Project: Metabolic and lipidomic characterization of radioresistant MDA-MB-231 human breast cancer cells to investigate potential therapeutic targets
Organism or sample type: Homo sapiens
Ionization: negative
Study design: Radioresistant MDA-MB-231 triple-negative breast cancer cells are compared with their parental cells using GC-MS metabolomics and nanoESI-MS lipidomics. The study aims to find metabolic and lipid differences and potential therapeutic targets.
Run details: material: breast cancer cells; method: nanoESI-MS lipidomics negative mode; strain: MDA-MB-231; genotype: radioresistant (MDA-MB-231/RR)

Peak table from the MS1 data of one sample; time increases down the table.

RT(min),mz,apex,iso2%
0.47,844.5,2.7e3,-
0.47,552.1,3.5e3,-
0.47,861.7,3.4e3,-
0.48,551.2,4.0e3,-
0.48,888.6,3.8e3,-
0.48,836.6,3.7e3,-
0.48,581.6,3.5e3,-
0.48,510.3,3.5e3,-
0.48,536.0,6.7e3,-
0.48,595.8,4.0e3,-
0.48,630.7,3.5e3,-
0.48,616.0,6.9e3,-
0.48,583.6,6.0e3,-
0.48,607.3,5.1e3,-
0.48,831.4,3.6e3,-
0.48,549.9,3.5e3,-
0.48,1036.8,3.4e3,-
0.48,1041.8,3.4e3,-
0.48,1063.3,3.4e3,-
0.48,548.9,3.0e3,-
0.48,777.5,3.0e3,-
0.48,911.6,2.8e3,-
0.48,748.7,6.1e3,-
0.48,819.5,4.7e3,-
0.48,863.6,4.4e3,-
0.48,722.7,3.9e3,-
0.48,837.6,3.2e3,-
0.48,628.1,2.8e3,-
0.48,1087.8,2.7e3,-
0.48,761.4,6.1e3,-
0.48,758.1,5.1e3,-
0.48,630.1,3.8e3,-
0.48,581.1,3.3e3,-
0.48,635.1,3.0e3,-
0.49,761.0,5.5e3,-
0.49,538.7,4.8e3,-
0.49,630.3,4.0e3,-
0.49,591.2,3.4e3,-
0.49,744.7,3.2e3,-
0.49,549.2,3.0e3,-
0.49,1035.7,2.7e3,-
0.49,775.3,3.6e3,-
0.49,589.1,3.5e3,-
0.49,861.5,3.2e3,-
0.49,1064.7,3.1e3,-
0.49,601.1,3.1e3,-
0.49,1086.3,2.7e3,-
0.49,612.1,6.6e3,-
0.49,595.3,6.3e3,-
0.49,861.6,4.0e3,-
0.49,832.5,3.8e3,-
0.49,832.0,3.6e3,-
0.49,749.7,3.6e3,-
0.49,1061.6,2.8e3,-
0.49,804.3,2.8e3,-
0.49,533.4,2.8e3,-
0.49,759.4,5.3e3,-
0.49,766.8,2.8e3,-
0.50,805.8,4.8e3,-
0.50,597.2,3.4e3,-
0.50,553.2,2.7e3,-
0.50,606.7,6.0e3,-
0.50,511.1,4.6e3,-
0.50,1067.9,3.6e3,-
0.50,1043.6,3.2e3,-
0.50,791.4,3.0e3,-
0.50,581.2,3.7e3,-
0.50,773.7,3.1e3,-
0.50,551.3,3.0e3,-
0.50,623.1,2.8e3,-
0.50,614.0,4.8e3,-
0.50,750.6,4.5e3,-
0.50,1041.4,4.1e3,-
0.50,1062.3,3.9e3,-
0.50,577.4,3.4e3,-
0.50,540.1,3.2e3,-
0.50,718.6,6.8e3,-
0.50,833.4,4.0e3,-
0.50,773.6,3.0e3,-
0.50,1086.4,2.9e3,-
0.51,784.2,4.8e3,-
0.51,1067.4,3.9e3,-
0.51,1059.4,3.4e3,-
0.51,1040.3,3.3e3,-
0.51,785.2,6.3e3,-
0.51,539.1,6.2e3,-
0.51,818.5,5.2e3,-
0.51,1065.5,3.5e3,-
0.51,864.6,3.0e3,-
0.51,533.0,3.0e3,-
0.51,639.5,3.0e3,-
0.51,535.5,6.9e3,-
0.51,599.5,4.0e3,-
0.51,774.5,3.8e3,-
0.51,630.2,3.6e3,-
0.51,642.2,3.1e3,-
0.51,1039.4,3.1e3,-
0.51,596.2,6.8e3,-
0.51,887.6,5.9e3,-
0.51,831.6,4.3e3,-
0.51,557.3,4.2e3,-
0.51,576.1,4.1e3,-
0.51,588.5,3.9e3,-
0.51,618.2,3.4e3,-
0.51,1086.6,3.1e3,-
0.51,764.5,3.0e3,-
0.51,556.4,2.9e3,-
0.51,1059.7,2.8e3,-
0.51,599.0,2.7e3,-
0.51,613.3,5.2e3,-
0.51,761.4,5.1e3,-
0.51,1062.8,3.7e3,-
0.51,631.4,3.6e3,-
0.51,774.6,3.5e3,-
0.51,751.6,3.5e3,-
0.51,511.4,3.2e3,-
0.51,1030.6,2.9e3,-
0.51,577.0,2.7e3,-
0.52,592.5,4.2e3,-
0.52,589.8,3.8e3,-
0.52,1069.6,2.8e3,-
0.52,534.5,5.3e3,-
0.52,596.5,5.3e3,-
0.52,1068.3,4.5e3,-
0.52,766.6,3.7e3,-
0.52,792.4,3.0e3,-
0.52,626.1,2.7e3,-
0.52,790.6,4.7e3,-
0.52,632.9,4.6e3,-
0.52,590.1,4.6e3,-
0.52,614.4,4.0e3,-
0.52,722.5,3.5e3,-
0.52,624.0,2.7e3,-
0.52,509.1,5.1e3,-
0.52,863.6,5.0e3,-
0.52,750.5,4.1e3,-
0.52,617.1,4.0e3,-
0.52,581.9,3.8e3,-
0.52,883.6,3.1e3,-
0.53,567.1,5.0e3,-
0.53,630.9,4.3e3,-
0.53,606.3,3.9e3,-
0.53,550.5,3.6e3,-
0.53,844.6,3.3e3,-
0.53,592.9,2.9e3,-
0.53,761.0,5.9e3,-
0.53,534.2,3.9e3,-
0.53,861.6,3.8e3,-
0.53,598.1,3.4e3,-
0.53,1030.4,3.4e3,-
0.53,533.0,3.0e3,-
0.53,610.6,7.0e3,-
0.53,616.4,5.4e3,-
0.53,550.2,4.7e3,-
0.53,836.5,4.2e3,-
0.53,806.1,4.1e3,-
0.53,1041.8,3.2e3,-
0.53,818.5,5.7e3,-
0.53,593.2,4.0e3,-
0.53,1088.4,3.7e3,-
0.53,888.6,3.5e3,-
0.53,719.5,3.2e3,-
0.53,1078.9,3.0e3,-
0.53,1058.1,3.0e3,-
0.54,809.7,5.2e3,-
0.54,618.0,3.1e3,-
0.54,793.4,2.9e3,-
0.54,746.6,2.9e3,-
0.54,1061.8,2.8e3,-
0.54,569.3,2.6e3,-
0.54,833.6,4.5e3,-
0.54,579.2,3.8e3,-
0.54,1067.6,3.3e3,-
0.54,762.4,3.0e3,-
0.54,791.3,2.9e3,-
0.54,595.2,5.7e3,-
0.54,558.0,4.2e3,-
0.54,1064.7,3.1e3,-
0.54,777.9,2.6e3,-
0.54,578.1,5.9e3,-
0.54,835.6,4.7e3,-
0.54,766.6,4.4e3,-
0.54,888.7,3.4e3,-
0.54,833.0,2.8e3,-
0.54,511.3,5.2e3,-
0.54,633.2,4.0e3,-
0.55,587.3,6.0e3,-
0.55,538.9,5.0e3,-
0.55,510.8,4.1e3,-
0.55,642.0,3.5e3,-
0.55,1061.7,3.0e3,-
0.55,816.4,3.0e3,-
0.55,612.3,6.3e3,-
0.55,747.2,4.4e3,-
0.55,716.6,3.3e3,-
0.55,833.2,3.1e3,-
0.55,628.3,2.8e3,-
0.55,812.2,2.7e3,-
0.55,568.2,6.0e3,-
0.55,566.8,4.5e3,-
0.55,1064.9,3.8e3,-
0.55,864.6,3.7e3,-
0.55,1090.0,3.6e3,-
0.55,589.3,3.3e3,-
0.55,749.0,3.2e3,-
0.55,641.8,3.1e3,-
0.55,774.8,2.8e3,-
0.55,789.4,6.9e3,-
0.55,719.7,5.8e3,-
0.55,831.5,5.0e3,-
0.55,640.1,3.8e3,-
0.55,776.5,3.4e3,-
0.55,634.0,3.2e3,-
0.55,630.0,3.1e3,-
0.56,608.7,6.5e3,-
0.56,818.5,4.9e3,-
0.56,617.1,4.3e3,-
0.56,599.9,3.7e3,-
0.56,1063.7,3.5e3,-
0.56,748.2,3.1e3,-
0.56,804.5,2.7e3,-
0.56,767.6,2.7e3,-
0.56,632.0,3.7e3,-
0.56,864.6,3.3e3,-
0.56,1088.6,2.7e3,-
0.56,629.3,2.7e3,-
0.56,592.3,5.3e3,-
0.56,593.1,3.9e3,-
0.56,1039.5,3.4e3,-
0.56,1037.1,3.1e3,-
0.56,909.4,3.0e3,-
0.56,553.0,2.9e3,-
0.56,1070.7,2.7e3,-
0.56,537.7,4.9e3,-
0.56,790.7,4.4e3,-
0.56,590.1,4.1e3,-
0.56,618.0,3.8e3,-
0.56,1041.3,3.1e3,-
0.57,784.9,5.5e3,-
0.57,806.3,5.0e3,-
0.57,863.6,5.0e3,-
0.57,750.5,4.1e3,-
0.57,644.2,2.8e3,-
0.57,719.6,3.8e3,-
0.57,1065.8,3.7e3,-
0.57,552.2,3.6e3,-
0.57,749.8,3.2e3,-
0.57,640.1,3.2e3,-
0.57,577.1,3.1e3,-
0.57,745.7,2.9e3,-
0.57,616.8,2.9e3,-
0.57,789.6,5.4e3,-
0.57,614.5,3.2e3,-
0.57,775.5,3.1e3,-
0.57,606.6,5.3e3,-
0.57,836.5,3.8e3,-
0.57,534.4,3.8e3,-
0.57,581.9,3.6e3,-
0.57,1064.1,3.4e3,-
0.57,560.4,3.6e3,-
0.57,806.0,3.6e3,-
0.57,1062.2,3.5e3,-
0.57,764.5,2.9e3,-
0.57,1088.7,2.9e3,-
0.57,791.4,2.7e3,-
0.58,588.2,5.5e3,-
0.58,540.2,3.6e3,-
0.58,721.6,3.6e3,-
0.58,631.4,3.1e3,-
0.58,831.1,2.9e3,-
0.58,1054.6,2.8e3,-
0.58,693.6,2.8e3,-
0.58,578.1,6.4e3,-
0.58,539.1,5.9e3,-
0.58,592.1,4.3e3,-
0.58,1062.2,4.1e3,-
0.58,613.5,3.9e3,-
0.58,819.6,3.8e3,-
0.58,580.5,3.5e3,-
0.58,888.6,2.7e3,-
0.58,508.3,2.7e3,-
0.58,583.5,5.8e3,-
0.58,600.2,3.9e3,-
0.58,1012.5,2.8e3,-
0.58,1043.2,2.8e3,-
0.58,835.6,4.8e3,-
0.58,775.6,4.5e3,-
0.58,776.6,3.6e3,-
0.58,1038.9,3.4e3,-
0.58,722.5,3.0e3,-
0.58,648.3,2.8e3,-
0.58,636.0,2.7e3,-
0.58,626.4,2.7e3,-
0.59,759.5,5.5e3,-
0.59,790.4,5.4e3,-
0.59,759.3,5.1e3,-
0.59,632.5,4.1e3,-
0.59,1087.1,3.1e3,-
0.59,607.3,6.1e3,-
0.59,580.3,4.5e3,-
0.59,538.9,4.3e3,-
0.59,1040.8,4.2e3,-
0.59,534.2,3.5e3,-
0.59,746.7,3.1e3,-
0.59,1014.5,2.8e3,-
0.59,1056.9,2.8e3,-
0.59,558.6,6.5e3,-
0.59,784.0,4.5e3,-
0.59,576.4,3.2e3,-
0.59,777.5,2.9e3,-
0.59,549.3,2.8e3,-
0.59,889.6,2.7e3,-
0.59,792.5,3.7e3,-
0.59,1038.2,3.3e3,-
0.59,1068.9,2.8e3,-
0.59,533.4,2.8e3,-
0.59,558.1,2.8e3,-
0.60,748.6,5.9e3,-
0.60,863.6,4.3e3,-
0.60,783.7,3.6e3,-
0.60,598.1,2.9e3,-
0.60,746.5,2.9e3,-
0.60,623.4,2.8e3,-
0.60,523.1,2.7e3,-
0.60,587.9,5.7e3,-
0.60,617.1,4.8e3,-
0.60,762.2,3.9e3,-
0.60,1059.7,3.0e3,-
0.60,1012.7,2.8e3,-
0.60,766.7,4.4e3,-
0.60,750.5,4.0e3,-
0.60,722.6,3.7e3,-
0.60,642.1,3.5e3,-
0.60,1064.0,3.4e3,-
0.60,1038.7,2.7e3,-
0.60,568.2,5.2e3,-
0.60,596.5,4.6e3,-
0.60,633.1,3.5e3,-
0.60,633.3,3.3e3,-
0.60,1044.0,2.8e3,-
0.60,805.6,5.0e3,-
0.60,721.6,3.3e3,-
0.60,1014.5,2.7e3,-
0.61,748.7,4.0e3,-
0.61,1061.7,3.4e3,-
0.61,1066.6,3.4e3,-
0.61,641.0,3.0e3,-
0.61,865.5,2.8e3,-
0.61,767.6,2.7e3,-
0.61,539.5,4.7e3,-
0.61,596.2,6.1e3,-
0.61,578.2,6.0e3,-
0.61,615.7,5.3e3,-
0.61,557.0,4.8e3,-
0.61,630.4,4.0e3,-
0.61,716.6,3.9e3,-
0.61,589.0,3.5e3,-
0.61,844.4,3.1e3,-
0.61,557.3,5.2e3,-
0.61,538.2,5.0e3,-
0.61,593.6,4.5e3,-
0.61,576.1,4.3e3,-
0.61,556.3,3.4e3,-
0.61,883.6,3.1e3,-
0.62,789.5,6.9e3,-
0.62,863.8,5.1e3,-
0.62,560.5,5.1e3,-
0.62,550.1,3.8e3,-
0.62,773.6,3.6e3,-
0.62,1060.0,2.7e3,-
0.62,611.9,6.4e3,-
0.62,509.0,5.1e3,-
0.62,761.8,4.2e3,-
0.62,745.5,3.4e3,-
0.62,540.3,2.8e3,-
0.62,1086.2,2.8e3,-
0.62,844.7,2.7e3,-
0.62,611.1,6.8e3,-
0.62,747.8,5.9e3,-
0.62,591.1,3.6e3,-
0.62,888.7,3.5e3,-
0.62,579.2,3.2e3,-
0.62,812.4,2.8e3,-
0.62,1062.0,2.8e3,-
0.62,758.7,3.2e3,-
0.62,720.6,3.0e3,-
0.62,804.5,2.8e3,-
0.62,777.6,2.8e3,-
0.62,760.9,5.7e3,-
0.62,750.6,4.2e3,-
0.62,1040.8,3.8e3,-
0.62,1087.5,3.1e3,-
0.62,1065.2,3.0e3,-
0.63,616.3,6.8e3,-
0.63,606.6,5.8e3,-
0.63,580.1,3.9e3,-
0.63,575.9,3.7e3,-
0.63,861.6,3.6e3,-
0.63,744.7,3.1e3,-
0.63,746.6,3.1e3,-
